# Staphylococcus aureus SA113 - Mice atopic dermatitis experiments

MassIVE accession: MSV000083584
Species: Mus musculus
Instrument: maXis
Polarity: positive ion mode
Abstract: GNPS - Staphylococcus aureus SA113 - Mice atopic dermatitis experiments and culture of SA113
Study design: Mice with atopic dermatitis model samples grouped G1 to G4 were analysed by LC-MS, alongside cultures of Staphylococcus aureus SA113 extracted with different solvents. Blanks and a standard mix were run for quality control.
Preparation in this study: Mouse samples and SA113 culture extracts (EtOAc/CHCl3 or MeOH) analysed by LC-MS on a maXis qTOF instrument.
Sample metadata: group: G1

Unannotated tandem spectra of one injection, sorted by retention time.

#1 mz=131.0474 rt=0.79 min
103.0523,1000;131.0475,592;86.0933,163;111.8868,163;125.9039,73;88.9775,65

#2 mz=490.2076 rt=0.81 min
203.1045,1000;490.2125,484;275.1430,121;274.1296,108;204.0916,93;276.1272,81;217.0787,76;224.0770,75;229.1162,75;397.1023,71;203.1366,67;172.0761,66;242.1351,65;307.1521,64

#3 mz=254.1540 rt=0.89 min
195.1085,1000;196.1115,251;167.1160,193;194.1147,145;219.2129,134;219.1881,127;194.0882,114;171.1712,106;214.1306,103;226.0232,101;135.1248,99;139.0589,99;181.1488,99;235.1080,97

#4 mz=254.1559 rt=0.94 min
254.1590,1000;195.1112,312;166.1330,17;196.0884,17;194.1261,16

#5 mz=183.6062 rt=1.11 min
110.0719,1000;116.0691,715;86.0945,558;166.0584,509;136.9737,272;132.9673,226;97.9600,223;160.9684,223;111.0720,219;157.0871,219;165.0842,212;141.9646,202;159.9702,202;123.0414,195

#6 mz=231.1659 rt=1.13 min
197.1204,1000;86.0852,796;114.0554,788;116.0667,568;117.0762,509;86.0984,491;180.9804,491;179.0732,474;195.1025,432;229.1591,407;181.0560,398;184.1121,373;215.1359,263;188.0410,195

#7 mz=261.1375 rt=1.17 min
243.1337,1000;132.0948,192;197.1281,189;185.1166,127;244.1491,119;256.1315,119;185.0860,113;86.0911,107;143.1051,107;213.0847,100;244.1700,100;157.1364,84;102.0544,82;243.0718,82

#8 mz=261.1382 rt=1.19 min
243.1329,1000;261.1409,450;197.1271,252;244.1380,162;102.0583,114;157.1320,88;132.1035,81;167.0764,69;156.9691,65;189.1304,56;134.1109,50;225.1273,46;198.1084,43;142.9863,42

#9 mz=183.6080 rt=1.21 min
86.0943,1000;116.0717,633;159.9706,435;110.0698,380;97.9674,253;167.1071,210;136.9723,203;95.0482,179;166.0602,159;93.0575,155;165.0884,146;125.0930,138;139.0754,131;125.9871,124

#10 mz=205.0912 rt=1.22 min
188.0694,1000;189.0760,130;170.0588,68;146.0614,63;132.0760,54

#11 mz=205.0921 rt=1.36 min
188.0696,1000;189.0755,112;146.0601,105

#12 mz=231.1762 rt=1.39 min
86.0968,1000;213.1658,136;123.0777,132;141.0228,125;185.1682,116;111.0776,99;185.1396,95;185.0765,90;167.0947,84;215.0522,82;184.1031,75;115.0750,71;151.0739,67;197.0841,65

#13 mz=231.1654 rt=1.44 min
86.0961,1000;120.0930,114;167.0659,108;184.1160,92;101.0244,90;213.1549,90;118.0823,73;215.1685,60;118.9434,49

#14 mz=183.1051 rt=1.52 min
165.0927,1000;123.0442,685;138.0252,639;93.0514,523;97.9677,431;159.9507,416;113.9362,408;141.9357,354;136.9713,338;159.9673,292;141.9520,285;166.0995,123

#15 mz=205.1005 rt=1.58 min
188.0705,1000;205.0970,198;189.0733,195;146.0605,73;170.0606,49;159.0931,47

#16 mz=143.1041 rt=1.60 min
143.1045,1000;125.0965,998;97.0988,214;125.0360,148;115.0764,137;107.0800,133;90.9525,124;125.0521,118;97.9642,77;121.9635,41

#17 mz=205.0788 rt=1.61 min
188.0692,1000;189.0713,147;146.0563,102;159.0908,47

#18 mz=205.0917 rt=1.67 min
188.0700,1000;189.0730,136;146.0587,90;159.0919,46

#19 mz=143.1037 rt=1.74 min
143.1061,1000;125.0965,440;107.0874,111;126.0991,110;125.0624,82;97.1061,79;125.9903,72;108.0863,53;113.9614,47;131.9713,43;97.0886,33;99.9984,20

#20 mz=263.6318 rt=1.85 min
227.1120,1000;157.1308,576;110.0746,522;84.0401,499;228.1096,469;185.1317,448;251.1615,312;254.1509,309;245.0904,229;86.0920,187;90.0466,187;187.0676,179;234.1266,163;241.0173,155

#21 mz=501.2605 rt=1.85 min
501.2678,1000;299.1713,838;203.1023,719;317.1494,535;186.1329,218;185.1208,216;157.1314,211;300.1115,211;178.0445,180;213.0818,180;283.0829,174;229.1357,160;484.2458,147;284.0939,134

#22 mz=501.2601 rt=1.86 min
203.1008,1000;317.1473,675;299.1679,445;283.0936,294;299.1349,262;240.0959,152;300.1792,137;484.2445,127;259.1067,120;185.1139,116;185.1554,116;108.9568,111;239.1012,111;261.1451,110

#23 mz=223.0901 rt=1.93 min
223.0932,1000;173.1166,127;115.0874,106;177.1013,96;166.0702,86;175.0856,63;175.1121,63;177.0249,52

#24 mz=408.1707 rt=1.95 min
245.1094,1000;408.1723,626;136.0713,281;235.0667,211;391.1635,202;110.0713,180;239.1300,177;165.1607,143;137.0816,138;281.1464,138;346.1490,138;346.2841,135;261.1029,132;318.1298,126

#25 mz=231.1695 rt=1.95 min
231.1726,1000;184.0242,240;185.0322,219;185.0825,216;226.9523,180;185.9788,166;215.1267,166;213.1593,148;157.0805,138;214.1858,110;162.8209,64

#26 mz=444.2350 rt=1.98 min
244.1294,1000;230.1129,560;442.2741,103;231.1146,80;245.1285,52;173.1260,48;185.1660,45;202.1254,41

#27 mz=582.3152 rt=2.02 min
215.1380,1000;343.2264,386;351.1759,244;129.0946,240;195.1126,237;240.0957,201;344.2281,201;240.1327,188;254.1475,162;253.1144,156;169.1379,140;368.2012,138;139.0910,129;217.1407,129

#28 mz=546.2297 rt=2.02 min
203.1033,1000;245.0736,113;230.1102,95;344.1475,84;195.0629,82;199.0703,80;215.1395,69;316.1814,69;244.1362,65;302.1777,62;316.1514,56;238.0976,56;320.1601,53;198.9951,51

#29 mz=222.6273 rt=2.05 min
173.1281,1000;201.1293,698;84.0446,637;130.0511,558;221.0767,513;85.0459,500;115.0845,418;166.1258,360;203.1013,289;211.1427,178;138.9746,174;102.0600,161;183.1510,157;99.0054,153

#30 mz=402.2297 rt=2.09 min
402.2329,1000;270.1805,377;171.1110,264;232.1243,146;286.1429,118;104.1092,99;187.0872,94;400.1903,67;199.0573,65;199.1070,63;125.0469,62;223.1333,58;291.0391,58;314.1541,58

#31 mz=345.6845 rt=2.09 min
187.1434,1000;262.1312,794;86.0936,732;201.1201,612;173.1271,588;215.1383,588;182.0543,411;185.0680,354;87.0983,335;163.0748,330;203.1080,330;244.1289,302;270.1325,292;189.1212,287

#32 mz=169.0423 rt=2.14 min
169.0453,1000;109.0648,143;151.0347,115;112.0734,106

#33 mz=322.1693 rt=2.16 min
247.1463,1000;223.1101,897;219.1501,632;120.0809,347;188.0552,328;224.1000,251;247.1173,235;272.1394,180;240.1343,172;262.1039,146;221.1168,138;185.0936,132;248.1544,132;267.2066,130

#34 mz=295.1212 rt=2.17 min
166.0862,1000;295.1239,958;120.0791,599;132.9971,263;181.9899,242;186.0909,201;136.0065,183;224.9883,180;237.2273,180;149.0951,177;121.0864,166;181.0881,152;182.0405,152;293.0256,152

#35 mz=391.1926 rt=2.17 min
244.1298,1000;245.1268,494;389.2849,225;115.0878,180;389.2392,175;173.1271,158;233.0863,153;274.1793,146;211.0691,136;197.1036,131;215.1407,128;149.0333,126;223.0773,126;249.1693,126

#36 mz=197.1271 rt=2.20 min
197.1303,1000;127.0771,117;181.0766,113;181.0892,113;126.0938,108;169.1319,101;100.0710,96;170.1376,87;136.0538,74;141.1403,71;137.0575,62;125.0942,60;99.0804,46;194.0393,37

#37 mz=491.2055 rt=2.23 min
229.1541,1000;182.0466,320;263.0718,272;176.0405,135;264.0714,130;183.1492,106;410.1930,99;230.1575,97;199.0681,83;148.0363,80;409.2068,78;473.1990,69;285.1302,68;276.1154,61

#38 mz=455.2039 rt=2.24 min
215.1384,1000;215.0976,105;216.1406,104;244.1259,87;195.0806,84;223.0915,73;338.1334,72;257.1230,63;253.1151,55;409.2188,52;213.0828,51;242.1488,51;409.2015,51;255.1127,47

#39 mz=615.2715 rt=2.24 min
615.2804,1000;247.1090,677;240.1306,146;369.1769,139;209.0889,71;351.1598,65;222.1261,63;213.1217,53;286.1466,47;177.1075,46;597.2616,45;187.0921,45;370.1796,45;217.1091,43

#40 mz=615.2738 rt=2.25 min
615.2799,1000;247.1109,501;248.1195,113;240.1315,87;369.1812,82;351.1664,61;299.1497,60;102.0501,51;337.1834,47;199.1402,46;315.1395,46;150.0581,43;260.0774,40;411.1503,40

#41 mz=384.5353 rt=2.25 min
217.1148,1000;314.1714,572;266.1294,537;235.1207,469;199.1062,380;101.0684,378;223.0895,302;267.1319,283;259.1333,278;296.1573,274;286.1717,257;328.1412,237;162.1033,222;363.1699,213

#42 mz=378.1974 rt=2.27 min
116.0695,1000;263.1385,780;235.1420,503;264.1394,134;197.1319,115;279.1314,115;378.1997,111;117.0719,109;186.1207,99;263.0952,99;116.0491,90;236.1522,83;136.0803,82;104.0391,79

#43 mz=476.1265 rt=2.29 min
347.0917,1000;201.0229,626;229.1577,355;249.0934,302;130.0495,261;474.2593,201;170.0588,188;343.1561,185;202.0256,184;401.1031,164;231.0396,162;261.1438,139;378.1234,125;185.0788,116

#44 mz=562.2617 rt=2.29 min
348.1376,1000;249.0686,996;197.1330,793;296.1562,710;173.1251,565;288.1941,465;316.1466,445;215.1061,421;201.1224,407;296.1932,379;216.1321,376;430.2191,376;217.1101,355;429.2373,352

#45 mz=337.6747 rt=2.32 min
244.1272,1000;171.1133,860;143.1172,756;245.1296,330;261.1205,292;233.1214,256;137.0632,238;173.1239,210;109.0586,167;187.0216,165;76.0359,145;296.0800,145;246.1274,138;189.0811,127

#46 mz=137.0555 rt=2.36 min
122.0329,1000

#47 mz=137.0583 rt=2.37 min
137.0580,1000;137.0112,156;136.1136,131;137.0872,76

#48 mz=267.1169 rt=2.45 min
267.1175,1000;111.0841,160;265.1457,120;115.0827,102;265.1088,101;204.1151,92;137.0917,79;221.1152,79;183.1027,76;220.1438,69;195.0318,65;197.1214,64;191.0400,57;226.0515,57

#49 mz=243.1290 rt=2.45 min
197.1285,1000;132.0985,819;208.1046,811;225.1431,717;207.1010,708;207.1446,685;209.1109,677;95.0530,527;169.1308,433;181.1761,433;223.0995,425;226.1208,410;141.0908,401;179.0667,386

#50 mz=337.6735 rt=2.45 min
244.1282,1000;143.1167,411;171.1145,385;147.0758,186;227.1010,165;261.1231,146;245.1232,130;130.0501,120;217.0935,78;206.0560,77;171.0946,74;233.1267,72;253.1220,70;293.1852,70

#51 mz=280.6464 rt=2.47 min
231.0967,1000;263.0943,645;120.0687,439;151.0829,370;243.1214,367;199.0997,358;203.1059,315;95.0841,295;223.0474,228;86.1018,202;187.0880,199;279.1198,185;110.9767,176;245.1169,173

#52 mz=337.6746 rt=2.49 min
244.1280,1000;143.1179,887;171.1119,536;227.1057,193;233.1246,159;261.1248,119;130.0481,108;245.1317,67;147.0747,66;143.0823,65;268.1668,58;129.1072,47;86.0506,41

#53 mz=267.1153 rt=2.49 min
188.0809,1000;223.0918,817;110.0624,805;167.0687,719;181.0953,610;251.0800,561;265.1172,524;168.0734,439;166.8938,219

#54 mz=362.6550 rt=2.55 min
120.0820,1000;106.0512,606;243.1298,482;217.0826,384;185.0900,338;159.0992,285;230.1271,262;173.1222,236;324.1897,236;253.1167,229;339.1756,220;84.0438,216;121.0808,203;175.1227,200

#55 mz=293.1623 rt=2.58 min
242.1535,1000;130.0440,593;102.0563,537;101.0746,478;148.0592,437;226.1144,404;197.1308,375;225.1211,324;229.1230,265;227.0954,239;243.1355,236;118.0920,174;201.1205,174;215.1505,168

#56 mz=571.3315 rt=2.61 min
385.2436,1000;215.1373,589;386.2432,264;272.1594,173;273.1623,110;387.2497,92;286.1894,82;385.1392,81;181.0548,80;268.1619,77;267.1161,69;283.1185,67;367.2297,56;173.0913,54

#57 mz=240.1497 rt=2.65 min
223.1544,1000;110.0708,875;178.1330,498;223.0982,404;111.0767,380;99.0787,272;124.0517,223;165.0884,216;139.0805,213;205.1246,199;86.0964,188;195.0590,185;99.0454,181;211.1518,181

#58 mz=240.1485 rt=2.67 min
223.1520,1000;110.0687,839;86.0946,812;178.1425,349;224.1621,192;111.0320,190;121.0840,171;107.0809,151;195.1136,137;111.0464,132;177.0910,130;181.1100,130;175.1042,125;196.0229,120

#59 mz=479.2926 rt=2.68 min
251.1536,1000;223.1633,349;229.1627,313;223.1421,231;110.0705,176;178.1178,176;224.1602,155;252.1562,152;253.1401,124;229.1348,116;252.1489,110;184.1164,73;314.1468,70;157.0607,69

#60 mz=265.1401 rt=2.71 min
265.1416,1000;193.0857,126;111.0233,87;247.1085,72;229.1150,66;189.0862,65;247.1378,64;133.0656,62;214.0919,61;163.0342,56;209.0894,55;228.1251,55;249.1525,54;183.0903,52

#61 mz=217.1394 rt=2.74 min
217.1404,1000;159.0872,95;197.1314,86;97.1000,66;147.0266,66;131.0854,52;199.0927,51;85.0311,47;144.9962,41;173.0745,34;107.0735,33;183.0964,31;198.2327,17

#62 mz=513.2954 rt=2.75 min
229.1539,1000;285.1540,356;186.0864,148;230.1583,137;257.1602,93;244.1638,90;167.0806,75;283.1515,68;286.1519,67;213.1222,65;328.2212,64;277.1201,62;158.0941,53;267.1234,52

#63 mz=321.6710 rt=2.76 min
305.1585,1000;143.1189,606;185.1198,316;171.1116,278;198.1268,277;195.1084,172;118.0834,157;285.1390,139;115.0877,131;300.1159,118;166.0707,111;84.0442,109;107.0451,109;199.1295,104

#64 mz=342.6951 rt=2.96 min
230.1124,1000;243.1324,743;213.0872,453;215.1382,275;133.0619,225;181.0482,209;213.1557,146;244.1371,143;231.1098,118;341.1919,90;216.1449,67;229.1555,59;185.1653,52;211.1532,48

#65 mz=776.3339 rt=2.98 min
203.1026,1000;574.2479,465;411.1844,462;776.3436,416;340.1543,277;383.1885,213;575.2429,183;225.1096,115;187.1076,80;204.1076,80;428.2221,80;205.1078,75;546.2469,75;187.0662,72

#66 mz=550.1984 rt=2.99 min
550.1995,1000;229.0923,368;179.0500,332;421.1638,313;267.1233,292;265.1017,235;307.1364,229;310.1089,216;300.1234,206;244.1267,172;181.0501,170;323.1393,170;339.1386,168;475.1677,168

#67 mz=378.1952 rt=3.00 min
229.1541,1000;212.1028,906;203.0638,293;86.0965,271;175.0714,269;167.0821,260;184.1060,240;173.1274,191;230.1599,184;244.1271,176;316.1494,171;325.1864,132;132.1032,131;309.1483,120

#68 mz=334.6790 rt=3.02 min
201.1227,1000;229.1532,460;212.1021,388;229.1187,215;202.1250,134;167.0790,102;213.1055,96;86.0940,92;184.1056,89;230.1583,80;309.1497,77;195.0735,48;326.1700,48;132.1030,42

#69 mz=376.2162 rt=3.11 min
229.1534,1000;245.1264,308;230.1579,222;217.1324,155;120.0832,150;246.1330,89;120.0666,61;231.1598,52;279.1538,44

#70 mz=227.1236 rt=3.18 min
209.1507,1000;171.0996,576;209.1157,273;183.1013,267;168.1494,181;149.0934,175;125.0959,151;167.0676,151;210.1529,148;169.1313,142;191.1420,131;199.0974,116;173.1425,110;165.0912,104

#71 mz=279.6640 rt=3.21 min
120.0799,1000;166.0841,414;199.1474,343;245.1430,314;263.1375,297;183.1169,235;197.0963,232;151.0716,213;200.1471,198;213.1191,184;210.9928,156;171.1546,150;215.1303,150;268.1979,145

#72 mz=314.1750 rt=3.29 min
217.1316,1000;229.1530,357;302.1477,292;245.1284,274;91.0541,202;218.1361,196;277.1865,193;149.0595,170;251.1559,152;293.1058,143;239.1396,133;113.0564,126;312.2679,119;115.0878,107

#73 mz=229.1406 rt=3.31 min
229.1431,1000;167.0684,290;155.1059,232;95.0803,208;139.0778,191;166.0983,176;109.1033,164;167.1140,158;81.0690,155;181.9447,150;170.0811,141;126.1017,132;193.1159,132;113.0582,100

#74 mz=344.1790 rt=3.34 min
251.1479,1000;116.0701,946;181.0491,727;229.1567,523;163.0697,333;230.1555,304;175.1056,215;327.1758,186;267.1613,184;166.0620,174;344.1803,172;223.1357,151;138.0754,147;200.1343,147

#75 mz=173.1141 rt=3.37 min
173.1167,1000;159.0416,151;99.0833,108;149.0154,104;157.0931,101;153.0112,99;155.0759,89;150.0208,83;93.0653,80;97.1077,71;130.9933,33;155.9088,24

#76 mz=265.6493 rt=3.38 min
155.0825,1000;127.0847,590;246.1204,285;200.1065,274;205.0833,258;199.0620,227;217.0764,227;257.1553,224;252.1303,202;147.0824,199;109.0689,183;86.0984,180;158.0612,169;217.1311,166

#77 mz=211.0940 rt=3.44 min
149.0577,1000;105.0331,472;211.0953,124;150.0613,120

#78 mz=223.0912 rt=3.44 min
223.0891,1000;98.0799,211;208.1049,208;123.0849,190;121.0649,145;207.1358,138;140.0415,135;115.8702,66;91.0506,59

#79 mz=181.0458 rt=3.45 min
181.0486,1000;163.1151,134;154.1220,81;109.0290,72;140.0766,64;174.9812,61;153.0569,60;159.8928,54;160.1379,29

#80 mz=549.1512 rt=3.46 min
549.1473,1000;337.1942,219;233.0671,190;286.1747,172;301.1147,161;209.0845,152;338.1442,149;547.2403,147;460.3352,138;207.0813,136;235.1115,136;339.0924,131;341.1255,131;225.1073,129

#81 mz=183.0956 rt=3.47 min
183.0980,1000;159.9716,218;141.9579,143;165.0866,134;109.1010,104;83.0491,99;137.0932,95;123.0739,93;155.0302,82;179.0987,82;123.0409,64;125.9605,64;115.9250,33

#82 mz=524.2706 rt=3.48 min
199.1418,1000;171.1460,740;245.1093,559;425.2057,332;425.7104,304;508.2413,268;480.2607,261;181.0455,218;267.1049,165;172.1504,130;426.2129,127;449.2496,111;455.2728,109;352.2034,108

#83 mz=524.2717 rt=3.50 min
199.1443,1000;171.1494,606;245.1105,352;508.2423,280;425.7006,256;425.2104,191;200.1449,179;283.1509,176;480.2538,174;507.2398,168;282.1434,157;426.7298,153;217.1360,146;181.0461,145

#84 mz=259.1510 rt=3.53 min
259.1532,1000;241.1454,564;181.1198,436;243.1627,292;186.1253,266;97.0683,200;121.0756,200;203.1236,200;187.1283,193;165.0869,177;225.1135,174;111.1195,171;201.1198,167;107.0877,161

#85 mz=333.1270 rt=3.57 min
167.0691,1000;137.0602,387;168.0738,165;315.1236,160;303.1223,114;151.0753,113;317.1567,91;283.0941,82;271.0882,71;94.0404,67;229.0833,64;165.0665,62;155.1057,61;197.0130,55

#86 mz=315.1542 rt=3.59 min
279.1400,1000;211.0756,670;280.1395,404;255.1034,253;297.1493,229;225.0901,150;281.1676,135;241.0875,113;129.0776,110;109.0641,104;179.0729,102;223.0795,100;238.0927,99;91.0568,92

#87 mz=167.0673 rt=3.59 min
167.0702,1000;150.0938,135;149.0959,111;84.9633,107;121.0627,92;139.0038,92;124.0458,90;143.9930,38;77.9249,34;123.0595,34

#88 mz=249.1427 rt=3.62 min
249.1464,1000;157.1206,68;237.0814,67;209.0815,66;173.1183,65;207.1362,56;231.1049,56;232.0954,56;203.0754,52;171.1001,39;163.0793,37;167.8925,37;243.0792,25;221.0768,12

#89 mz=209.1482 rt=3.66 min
99.0434,1000;181.0841,591;95.0540,487;166.1204,487;165.1275,448;177.0580,409;103.0469,390;141.0897,377;149.0522,377;99.0769,364;152.1125,351;149.1322,344;127.0765,312;175.1044,175

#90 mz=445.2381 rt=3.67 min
235.1441,1000;263.1404,683;229.1552,611;383.2260,558;245.1257,307;136.0731,286;399.1995,250;264.1419,226;236.1463,147;384.2293,123;217.1293,120;155.0794,113;286.1757,96;360.1880,82

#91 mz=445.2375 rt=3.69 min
263.1390,1000;229.1530,938;383.2290,801;235.1434,782;217.1341,507;399.2057,388;136.0773,387;245.1266,377;286.1765,292;230.1588,205;264.1416,139;155.0827,135;236.1488,126;360.1910,122
